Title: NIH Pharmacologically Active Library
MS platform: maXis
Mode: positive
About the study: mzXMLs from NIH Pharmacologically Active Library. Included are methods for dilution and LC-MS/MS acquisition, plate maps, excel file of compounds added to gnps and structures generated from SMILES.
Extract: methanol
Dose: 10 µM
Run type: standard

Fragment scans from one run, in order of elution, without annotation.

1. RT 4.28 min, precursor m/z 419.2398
[
123.0933:21
136.0636:78
143.0922:21
148.0611:100
204.1234:80
205.1258:32
216.0718:18
216.1228:57
223.1038:22
224.0759:18
262.0651:20
282.0576:19
298.1173:18
335.0994:18
]

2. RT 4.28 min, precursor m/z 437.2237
[
122.9830:21
174.9813:29
177.0524:29
223.1075:81
246.0289:30
261.0558:100
264.0424:31
270.1139:26
279.0641:45
279.1155:24
280.0677:22
297.0769:34
301.1733:22
335.1322:24
]

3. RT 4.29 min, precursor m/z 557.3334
[
131.0499:6
137.0598:33
138.0613:6
163.0744:9
177.0536:28
178.0592:5
193.1238:10
206.0809:24
207.0847:4
223.1074:100
224.1123:16
233.1174:6
262.1394:4
279.1699:19
]

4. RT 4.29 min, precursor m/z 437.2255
[
95.0818:28
137.0614:39
151.0299:27
177.0564:27
184.1769:28
223.1062:51
236.0966:28
246.0303:33
261.0532:45
264.0433:33
279.0654:100
280.0670:37
298.1517:28
317.1158:38
]

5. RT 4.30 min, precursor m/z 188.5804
[
53.0610:18
100.9611:24
118.9661:34
122.9851:27
151.0065:25
152.9586:15
160.9873:100
161.0733:5
161.9928:44
163.0089:33
178.9996:22
]

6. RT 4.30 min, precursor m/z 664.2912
[
107.9666:8
279.1737:9
283.0815:9
294.1717:9
296.9707:9
297.0873:14
301.1529:100
302.1590:24
316.0566:8
352.1616:12
360.9632:9
386.1235:11
388.0907:12
388.1417:11
]

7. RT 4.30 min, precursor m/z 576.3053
[
81.8836:4
152.1080:4
171.1898:4
191.0602:4
215.0315:4
244.0931:5
248.0425:4
251.0964:4
270.1222:7
279.1067:5
279.1783:5
298.1441:11
301.1519:100
302.1582:13
]

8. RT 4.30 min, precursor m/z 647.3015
[
112.0723:31
123.1132:31
137.0669:31
175.1577:37
301.1483:100
302.1572:84
303.1523:29
331.3750:31
335.1282:32
341.9983:29
356.0191:36
366.0024:33
464.1411:30
626.8224:30
]

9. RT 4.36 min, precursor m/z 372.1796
[
184.1174:27
187.1192:24
239.0807:35
241.0919:29
255.1063:32
265.0908:34
281.0758:32
283.0965:68
297.1114:52
298.1187:100
301.1089:68
314.1176:30
315.1197:28
329.1290:29
]

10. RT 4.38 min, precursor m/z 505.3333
[
171.0492:11
195.0869:12
197.0125:11
231.0020:10
234.9238:10
266.0887:13
279.0308:11
287.2592:11
293.8885:11
350.3599:10
351.1465:11
372.7808:13
411.3145:10
505.3318:100
]

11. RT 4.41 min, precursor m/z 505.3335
[
205.0548:5
214.1424:6
260.1452:6
263.1005:5
296.9434:5
309.2436:6
341.0385:4
376.1122:5
381.0536:4
395.1054:5
415.1744:4
446.3110:6
463.7640:4
505.3327:100
]

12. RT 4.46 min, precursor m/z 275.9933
[
153.9466:100
154.9526:49
155.9497:77
157.9506:40
168.0739:46
177.0593:42
178.0658:54
183.9405:51
185.9406:57
196.0742:91
197.0700:34
197.9454:32
273.9886:37
275.9918:94
]

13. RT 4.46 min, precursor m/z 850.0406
[
161.0353:20
258.9647:23
287.0533:22
297.9729:20
298.0897:21
298.9873:23
299.9586:27
452.9618:20
515.9904:31
520.1036:20
543.9420:22
748.6021:27
808.0109:100
809.9975:28
]

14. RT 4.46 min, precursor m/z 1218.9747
[
282.0442:21
293.9782:23
294.9707:48
295.9744:22
296.9895:23
297.9748:100
298.9665:30
313.9707:35
314.0216:23
315.9819:19
794.0004:19
930.6631:21
943.9915:59
945.0130:53
]

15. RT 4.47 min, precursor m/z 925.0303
[
154.9960:2
250.9156:3
320.9135:2
321.9319:3
453.9531:4
454.9398:3
565.9594:4
677.9704:10
678.9738:5
789.9842:16
790.9747:3
922.0082:100
922.1443:2
923.0093:35
]

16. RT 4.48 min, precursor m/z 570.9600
[
93.1087:10
169.0352:10
171.1012:10
293.9723:12
294.9804:24
295.9752:56
296.9884:26
297.1696:17
297.2326:16
297.9751:100
298.9774:34
299.9743:31
311.9900:10
315.9827:18
]

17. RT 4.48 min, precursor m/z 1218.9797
[
250.1975:26
272.1977:27
293.9764:27
294.8548:24
294.9764:44
295.9152:23
295.9811:37
297.9685:100
315.9765:38
595.8661:27
601.8179:29
630.4202:24
799.4557:23
944.0011:43
]

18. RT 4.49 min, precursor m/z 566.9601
[
81.9115:14
148.9142:16
188.0705:19
195.0645:14
204.8666:16
293.9738:59
294.9797:38
295.8296:14
295.9746:84
296.9894:18
297.2382:21
297.9749:100
346.3664:15
413.0802:15
]

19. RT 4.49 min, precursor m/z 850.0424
[
102.0681:22
137.9935:17
174.9155:22
175.9832:16
210.9276:22
256.9672:16
297.9745:86
299.9207:17
299.9699:22
341.1081:17
352.0793:19
373.9812:16
406.0595:20
807.9958:100
]

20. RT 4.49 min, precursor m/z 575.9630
[
52.9929:18
128.1029:16
144.9313:17
198.0894:17
275.9969:19
287.1175:15
296.9698:16
297.9733:100
298.0088:15
298.9834:89
299.9701:59
315.9875:33
495.1818:18
559.2600:17
]

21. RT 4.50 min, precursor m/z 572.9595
[
245.1576:11
247.9358:11
250.8022:11
280.2487:13
294.8170:10
294.9709:16
295.9751:48
296.9778:30
297.9734:100
298.9742:42
299.9734:28
314.1486:12
315.9963:10
386.9464:13
]

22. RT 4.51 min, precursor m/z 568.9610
[
64.0766:8
127.8326:7
236.9627:7
250.1722:7
276.9996:9
293.9778:19
294.9788:43
295.1691:8
295.9771:100
296.9735:15
297.2498:13
297.9746:64
298.9786:10
412.0006:8
]

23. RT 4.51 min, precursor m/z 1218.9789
[
250.1772:28
295.9771:52
297.9748:100
298.9872:40
299.9749:62
522.2209:21
550.1519:21
602.9362:19
704.2866:21
760.5864:22
802.3730:19
856.9131:20
944.0078:68
948.2013:21
]

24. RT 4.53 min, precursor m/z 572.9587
[
68.9784:7
158.0787:6
175.1102:6
182.9578:6
294.9770:9
295.9759:43
296.9788:10
297.2331:10
297.9722:100
298.9782:21
299.9697:13
300.9774:10
315.9872:7
317.9912:6
]

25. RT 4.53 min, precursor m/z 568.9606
[
78.9132:7
104.0014:7
146.9388:7
160.0769:7
192.9796:7
272.1679:7
282.9874:9
292.9744:7
293.9257:8
293.9778:32
294.9770:38
295.9736:56
296.9749:12
297.9741:100
]

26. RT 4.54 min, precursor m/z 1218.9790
[
293.9707:40
294.9777:43
295.1998:49
295.9842:100
297.9727:77
311.0132:41
373.2570:50
608.8590:49
625.0142:55
726.8383:40
906.3242:43
943.9192:51
943.9863:74
988.7439:42
]

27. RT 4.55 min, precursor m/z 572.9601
[
56.9665:15
113.9744:18
149.0745:15
178.9606:15
194.0816:15
244.1695:21
294.9763:23
295.9728:56
297.9718:100
299.9734:36
344.1473:17
348.0833:17
454.4667:15
507.4987:15
]

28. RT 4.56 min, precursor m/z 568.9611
[
134.0612:23
139.1438:25
154.9464:22
223.9894:22
266.9950:20
269.8613:21
291.1849:27
294.9767:33
295.9704:63
296.9754:21
297.9738:100
299.9704:21
380.9949:21
392.8807:22
]

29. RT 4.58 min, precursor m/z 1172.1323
[
123.9936:12
181.0542:11
183.1464:10
186.1457:9
222.1494:8
226.9511:10
236.0231:11
251.1259:100
252.1261:14
252.1874:10
253.1211:11
408.9521:10
761.9208:9
943.9866:18
]

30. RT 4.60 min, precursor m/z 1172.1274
[
170.1678:11
249.0904:11
250.1725:10
251.0387:12
251.1267:100
252.1262:37
523.8323:10
580.0464:10
658.1383:11
724.2118:10
766.8072:10
855.9230:14
868.8752:10
944.0085:19
]

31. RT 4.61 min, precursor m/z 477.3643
[
159.1215:10
203.0275:10
214.8534:10
219.0102:14
234.1159:10
250.1166:12
250.1748:100
251.1292:25
251.1792:50
252.1657:10
262.9034:10
334.1231:10
334.2250:10
341.1484:14
]

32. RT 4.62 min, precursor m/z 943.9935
[
231.0564:50
250.1741:92
307.1191:49
360.1695:49
384.9446:42
544.8663:58
577.2650:43
589.8328:41
621.6805:38
657.3218:51
682.8857:46
741.0792:38
800.1086:39
944.0035:100
]

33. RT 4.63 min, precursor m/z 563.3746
[
128.0691:10
172.0633:9
203.9930:14
224.9229:9
271.8924:9
278.9875:13
309.0195:11
339.0821:8
378.1838:9
392.1278:10
402.7136:9
434.2294:9
452.8646:9
563.3725:100
]

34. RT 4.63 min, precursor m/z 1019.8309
[
86.9772:22
117.1344:19
127.9227:21
158.9559:17
166.1564:19
184.1696:100
185.1749:37
193.0765:22
271.8760:22
628.8121:21
676.1204:21
708.9321:21
789.9287:20
813.9611:19
]

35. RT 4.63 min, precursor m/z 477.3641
[
151.8970:12
194.1372:13
209.8996:13
222.9155:13
226.0885:11
227.9718:11
247.1218:12
249.9362:14
250.1778:100
251.1771:29
259.0932:13
279.0905:11
341.9504:13
475.1960:13
]

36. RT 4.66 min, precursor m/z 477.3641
[
130.9524:25
233.8999:18
236.9997:17
250.1755:100
251.1873:31
252.1848:21
284.1508:20
289.1785:23
368.8982:21
371.2376:21
397.1612:19
431.1824:19
475.2936:18
475.3307:20
]

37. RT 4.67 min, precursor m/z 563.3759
[
154.0880:3
184.1120:3
203.1070:4
272.0269:3
308.0789:3
329.1793:3
365.1878:4
373.2034:3
385.0265:3
449.3516:3
462.9325:3
516.7050:3
522.4485:3
563.3742:100
]

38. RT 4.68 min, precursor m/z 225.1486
[
109.0660:23
118.9964:22
121.0701:26
121.1052:33
125.0620:24
146.1029:22
165.1273:23
177.0858:22
184.1147:22
191.9388:22
195.1052:32
210.1226:23
212.1170:23
225.1519:100
]

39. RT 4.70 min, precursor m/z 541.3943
[
117.0924:92
132.0799:76
150.9662:76
190.1122:83
194.8893:80
276.9565:76
313.0912:75
330.9546:92
334.7273:76
409.2822:78
451.4846:80
473.1847:75
480.9749:100
521.2980:97
]

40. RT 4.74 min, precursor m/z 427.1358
[
93.0184:26
107.0869:28
136.9131:28
147.1007:29
154.0199:100
199.0655:25
201.9882:33
214.0957:23
250.1629:29
325.1010:33
329.1144:24
336.0433:29
358.2194:34
427.1370:89
]

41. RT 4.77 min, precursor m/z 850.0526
[
134.9986:23
325.2227:23
327.9816:26
431.9389:20
451.9417:20
474.7492:23
502.0125:23
512.1638:21
563.9720:20
676.9590:20
686.6357:21
717.8469:25
807.9987:100
808.9902:25
]

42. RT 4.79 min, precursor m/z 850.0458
[
107.9639:25
189.8762:35
258.9576:23
393.9585:25
469.9303:22
515.1453:25
571.0031:23
599.3837:27
665.0134:33
675.9626:38
806.9349:22
807.9979:69
808.0043:100
808.1056:25
]

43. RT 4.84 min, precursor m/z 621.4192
[
139.0734:15
219.0985:13
252.2100:17
311.2697:16
326.2859:13
341.2293:13
352.9013:14
399.4012:17
433.2013:14
477.3806:15
480.4732:14
503.0161:14
613.1444:13
621.4152:100
]

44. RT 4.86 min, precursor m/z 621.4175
[
266.1502:6
299.1043:8
301.0558:6
313.2110:7
331.9403:8
348.8711:7
368.9247:9
472.2069:7
472.9814:5
479.6882:6
505.2864:6
560.6351:7
619.2956:7
621.4185:100
]

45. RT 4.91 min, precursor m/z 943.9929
[
132.9849:49
325.0969:47
362.1702:50
365.2828:44
457.0033:41
647.7733:41
649.1873:44
668.6829:43
701.1208:39
736.3616:54
759.7631:39
814.0230:40
838.6470:49
943.9801:100
]

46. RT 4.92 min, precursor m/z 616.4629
[
244.8397:64
270.0150:71
285.9112:53
317.9877:74
361.2958:93
386.2771:59
441.2331:100
446.1212:88
451.2520:55
466.7901:69
511.0605:60
529.0610:62
546.4653:59
552.3433:83
]

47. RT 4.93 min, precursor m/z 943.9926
[
177.1150:86
178.0486:72
243.9437:72
255.1199:77
272.9270:95
360.8685:61
428.2074:84
476.7677:67
564.4918:100
628.7419:60
646.0978:56
663.8437:84
670.2435:56
883.4797:72
]

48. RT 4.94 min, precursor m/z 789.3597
[
170.8305:41
298.1158:41
299.1112:47
301.1006:49
313.1028:42
314.1160:61
323.3016:40
335.8899:39
343.1327:45
345.1359:100
372.1237:41
472.0252:52
635.3318:46
657.0205:39
]

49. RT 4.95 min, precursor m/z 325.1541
[
93.0549:38
94.0670:100
104.0501:40
130.0679:63
145.0391:37
167.0639:41
185.1098:73
195.0899:56
197.0738:56
222.0812:38
223.0925:39
234.9541:39
239.0076:42
250.1124:44
]

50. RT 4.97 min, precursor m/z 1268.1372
[
192.0325:18
347.1374:100
348.1383:32
421.2263:19
426.0561:17
440.9239:15
623.7613:17
648.7565:17
767.3309:16
897.3771:17
940.3240:17
943.9566:39
944.0366:32
944.9946:16
]

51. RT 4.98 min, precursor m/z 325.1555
[
92.0535:31
93.0568:31
94.0641:85
134.0590:30
167.0781:36
168.0811:52
170.1004:37
173.0731:34
195.0921:100
196.0940:37
211.0833:52
223.0912:46
239.0800:42
289.1403:35
]

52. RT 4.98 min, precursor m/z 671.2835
[
150.9736:16
152.1816:14
156.9821:13
262.0618:13
276.1688:14
333.0363:18
344.1068:13
345.1229:13
347.1342:100
348.1383:55
391.0722:13
392.1514:14
509.0156:13
578.7817:13
]

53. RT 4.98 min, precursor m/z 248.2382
[
92.8956:14
106.0669:61
120.0845:15
134.0982:13
160.1122:14
162.1333:30
163.1385:18
176.1454:14
177.1547:15
190.1589:13
191.1620:20
210.0091:16
224.0163:16
248.2370:100
]

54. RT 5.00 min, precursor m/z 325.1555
[
94.0669:80
120.0421:22
160.1095:27
167.0704:25
168.0806:42
195.0919:100
196.0974:25
206.0791:24
207.0850:35
223.0876:32
235.0843:40
236.0915:30
237.0989:28
279.1492:32
]

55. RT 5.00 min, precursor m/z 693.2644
[
142.0274:47
160.1047:21
236.1577:21
237.1467:21
257.0565:28
263.0713:27
271.0758:21
312.0455:58
338.1334:26
341.1081:21
345.1155:21
369.1197:100
370.1194:58
653.8055:23
]

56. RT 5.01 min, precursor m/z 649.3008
[
160.1136:22
185.1038:21
195.0879:28
198.0166:21
206.1167:27
211.0863:21
279.1563:32
280.1536:36
289.1301:27
307.1518:40
317.6579:21
325.1533:100
326.1585:30
328.1978:22
]

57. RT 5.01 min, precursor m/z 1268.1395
[
162.0117:19
210.0841:20
226.9512:24
347.1333:100
348.1394:52
369.1142:22
497.1678:23
614.0369:23
619.3452:32
682.5112:21
783.1160:22
921.4571:20
943.9863:58
947.0988:22
]

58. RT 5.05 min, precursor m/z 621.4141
[
231.0744:26
239.0476:26
278.0075:27
356.9020:33
359.2484:27
365.0357:23
407.8300:23
430.9052:26
447.3245:24
449.2335:29
495.0443:30
572.2832:24
619.4054:100
621.4146:65
]

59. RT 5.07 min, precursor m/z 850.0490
[
165.9365:22
173.9953:19
273.0356:20
295.0222:25
328.9627:20
339.9548:25
457.1057:21
522.7397:28
564.6765:24
670.2025:25
676.0013:23
700.3309:24
807.9992:100
808.9952:46
]

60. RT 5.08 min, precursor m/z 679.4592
[
107.9640:17
241.1293:24
288.9076:20
333.2143:17
342.0571:17
343.9263:24
347.9721:16
376.8457:20
439.1996:22
473.3105:17
556.0170:21
565.8026:16
676.3687:19
679.4553:100
]

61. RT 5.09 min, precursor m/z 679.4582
[
193.0074:5
234.7743:7
260.0905:5
268.7118:6
275.0884:5
344.0885:5
352.7444:7
361.8713:5
386.8840:7
444.2487:6
495.2660:6
603.4156:6
677.3475:6
679.4596:100
]

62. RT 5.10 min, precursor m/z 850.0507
[
122.0423:49
143.0518:36
279.2136:37
285.1177:45
339.9292:35
457.9359:37
462.7100:43
475.8904:32
517.2029:33
543.9422:31
563.9478:40
668.5908:31
808.0009:100
809.0031:49
]

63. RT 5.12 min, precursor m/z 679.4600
[
197.1158:2
261.1380:2
277.9280:2
367.0579:2
384.9525:2
415.2391:2
457.9700:2
487.3333:2
488.9127:2
489.1020:2
533.4516:2
627.6199:2
647.1357:2
679.4589:100
]

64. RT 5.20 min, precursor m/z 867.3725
[
143.0043:5
244.0559:4
295.9257:5
334.2909:4
358.8565:5
366.0750:5
414.9393:4
438.1371:5
453.1668:100
453.3522:4
453.8845:5
454.1711:17
455.1701:11
456.1718:7
]

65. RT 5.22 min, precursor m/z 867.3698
[
218.9633:7
332.1619:7
353.1935:8
373.0847:6
394.8643:9
437.2086:8
438.2045:6
443.5320:7
453.1674:100
454.1686:20
454.3147:7
455.1644:17
543.7106:7
788.3584:8
]

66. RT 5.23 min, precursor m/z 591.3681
[
173.0857:25
198.1176:23
215.0171:27
245.0146:24
285.1314:24
286.9795:28
302.1761:24
330.2024:26
373.2077:23
437.1888:39
487.3195:23
545.3612:67
546.3735:36
591.3666:100
]

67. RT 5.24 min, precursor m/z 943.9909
[
133.9837:27
166.0290:31
391.1790:29
438.1970:34
443.0417:27
450.9780:33
513.3271:27
529.5793:33
594.8954:29
640.2587:33
667.1564:29
756.9253:35
802.7915:28
944.0044:100
]

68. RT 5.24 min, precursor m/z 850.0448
[
314.1808:34
338.7636:31
410.8224:29
411.9528:31
437.1966:84
452.9371:30
488.7371:33
563.9679:34
633.1223:31
699.7208:32
723.3400:35
807.9969:100
808.0746:39
809.0031:31
]

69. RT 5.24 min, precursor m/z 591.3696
[
185.0072:27
259.1063:28
293.0908:20
359.1055:34
382.8470:26
418.2177:28
435.3213:30
437.2043:20
487.3345:20
518.9431:20
522.1535:23
546.3682:31
588.4034:25
591.3706:100
]

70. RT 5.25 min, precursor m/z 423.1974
[
117.0699:91
145.0249:74
181.0759:68
204.9295:87
205.1233:87
250.0687:76
256.9579:100
273.1116:89
295.1920:83
308.0269:68
327.1786:89
331.2086:68
343.7676:83
359.2338:81
]

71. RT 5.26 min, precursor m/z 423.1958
[
128.1120:23
149.0966:27
191.1402:21
208.9723:26
237.1102:24
246.0032:27
261.0836:26
261.1061:28
268.8785:20
284.0402:24
330.9189:24
376.8423:20
400.0782:21
423.1950:100
]

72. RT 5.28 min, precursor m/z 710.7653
[
230.0783:7
246.0651:10
258.0726:15
383.9598:7
385.9764:6
411.9651:6
456.9538:66
457.9591:19
458.9638:8
526.8672:6
555.8621:22
583.8396:9
598.8654:12
710.7650:100
]

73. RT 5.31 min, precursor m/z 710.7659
[
218.0728:12
229.0680:9
274.0648:8
302.0574:8
384.9737:10
400.9713:9
411.9631:9
456.9580:88
457.9613:20
526.8691:8
555.8625:14
556.8671:8
583.8524:16
710.7662:100
]

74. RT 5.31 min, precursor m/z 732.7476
[
107.9661:75
264.9245:73
321.9399:90
381.3529:81
415.9129:85
437.1918:77
439.8718:69
474.1512:71
494.9164:90
502.0351:96
592.2913:85
630.1208:98
665.6097:100
674.9776:85
]

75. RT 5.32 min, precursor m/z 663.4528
[
197.0908:31
244.8899:37
288.9112:32
297.8907:35
331.1397:31
347.9315:36
393.1811:39
412.0132:30
439.2075:100
458.7458:33
495.2600:87
551.3190:65
551.3697:34
609.3905:35
]

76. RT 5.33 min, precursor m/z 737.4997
[
110.9772:7
154.9391:6
186.1268:6
313.1478:6
316.9455:6
352.9053:8
387.9536:6
398.1455:6
495.7934:6
532.8818:8
569.1313:6
584.3739:7
723.2539:7
737.4980:100
]

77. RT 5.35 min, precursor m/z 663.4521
[
174.0742:38
325.1762:38
383.1490:59
384.1486:49
385.0229:46
427.8001:41
439.2055:77
495.2624:100
496.2697:49
504.9602:38
525.9440:38
537.3986:41
552.3278:51
663.4567:38
]

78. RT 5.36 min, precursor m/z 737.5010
[
269.0709:3
314.1206:4
377.8666:3
399.8868:4
488.0110:4
516.2982:3
536.0797:3
545.3823:4
554.7784:3
678.3737:3
707.4280:3
735.4876:3
735.8062:4
737.4998:100
]

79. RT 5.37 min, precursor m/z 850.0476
[
100.9711:27
263.9308:19
290.0557:20
328.9736:20
335.8427:19
362.9588:21
436.1685:19
437.1995:51
439.9843:22
539.1578:28
583.9697:21
685.9789:23
808.0112:100
809.0021:35
]

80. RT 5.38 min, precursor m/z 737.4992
[
165.0430:6
191.0383:7
298.8808:6
322.1862:5
331.1975:6
355.1822:5
414.4893:5
416.1888:7
440.0929:5
451.4005:6
516.8773:6
632.6612:6
735.3671:6
737.5004:100
]

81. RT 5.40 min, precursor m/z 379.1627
[
106.0616:24
125.0216:31
153.0201:24
154.0386:28
157.0246:24
167.0673:100
168.0777:24
202.0872:34
203.1240:24
207.0832:29
231.0519:49
261.0608:24
331.2047:43
353.1595:26
]

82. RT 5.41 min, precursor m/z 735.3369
[
88.0870:6
125.0216:6
133.0837:7
143.0326:7
167.0671:100
168.0743:57
173.0672:6
217.0794:6
230.0742:6
231.0482:26
232.0542:8
258.9235:7
357.1541:6
379.1610:26
]

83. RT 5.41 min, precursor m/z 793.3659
[
112.0364:10
116.1414:10
168.0745:10
178.0221:8
262.0758:11
303.1213:12
315.9009:8
354.9308:10
379.1538:11
395.0656:10
437.1904:100
438.1953:47
439.2029:13
440.2013:8
]

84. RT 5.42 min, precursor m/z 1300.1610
[
63.9827:19
143.0303:20
148.1163:19
148.8074:20
162.9453:21
167.0682:100
168.0713:58
231.0533:17
259.8499:18
270.0217:18
364.9370:18
376.6951:17
379.1613:29
562.0499:18
]

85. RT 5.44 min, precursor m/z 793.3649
[
167.0695:18
221.8084:12
229.0488:12
239.0569:14
251.0608:15
254.3005:11
258.0850:13
299.0872:13
300.0655:14
301.9785:12
379.1617:17
437.1930:100
438.1921:20
482.0189:14
]

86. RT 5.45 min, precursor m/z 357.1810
[
93.0580:22
158.0978:5
167.0730:38
168.0812:86
169.0843:18
172.8160:5
184.0965:10
185.1072:100
186.1141:18
193.0759:12
195.0931:10
196.0967:6
208.1069:6
233.0726:6
]

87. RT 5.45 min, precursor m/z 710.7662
[
168.0714:10
258.0668:8
285.0552:9
301.0524:7
345.0315:10
372.9728:7
400.9754:8
442.2247:7
456.9538:58
457.9619:21
555.8652:12
583.8544:9
598.8434:8
710.7635:100
]

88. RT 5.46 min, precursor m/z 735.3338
[
167.0666:80
175.1314:85
252.9122:95
258.1075:80
284.1842:64
289.9472:73
308.8830:68
325.0971:69
354.8708:71
372.2582:100
423.0257:95
510.9394:69
537.9152:73
539.7864:69
]

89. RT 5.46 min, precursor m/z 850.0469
[
132.9919:28
270.2343:34
281.1358:27
315.9964:31
380.9408:29
437.1881:77
440.1971:33
452.9578:32
543.9468:28
564.9435:31
583.9888:31
675.9548:38
683.6037:30
807.9957:100
]

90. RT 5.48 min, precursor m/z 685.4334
[
98.9732:36
167.0692:47
171.1377:54
227.0802:44
251.2407:44
273.1081:38
280.1190:42
284.9565:51
288.9280:35
318.9541:50
464.8618:45
507.4947:46
672.8847:35
685.4395:100
]

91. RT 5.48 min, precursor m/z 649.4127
[
52.9799:19
107.9682:19
140.0822:17
157.0720:19
190.7962:18
206.1420:20
305.9205:18
353.9904:21
391.9545:17
468.9215:21
603.4075:24
635.3272:18
647.4467:21
649.4131:100
]
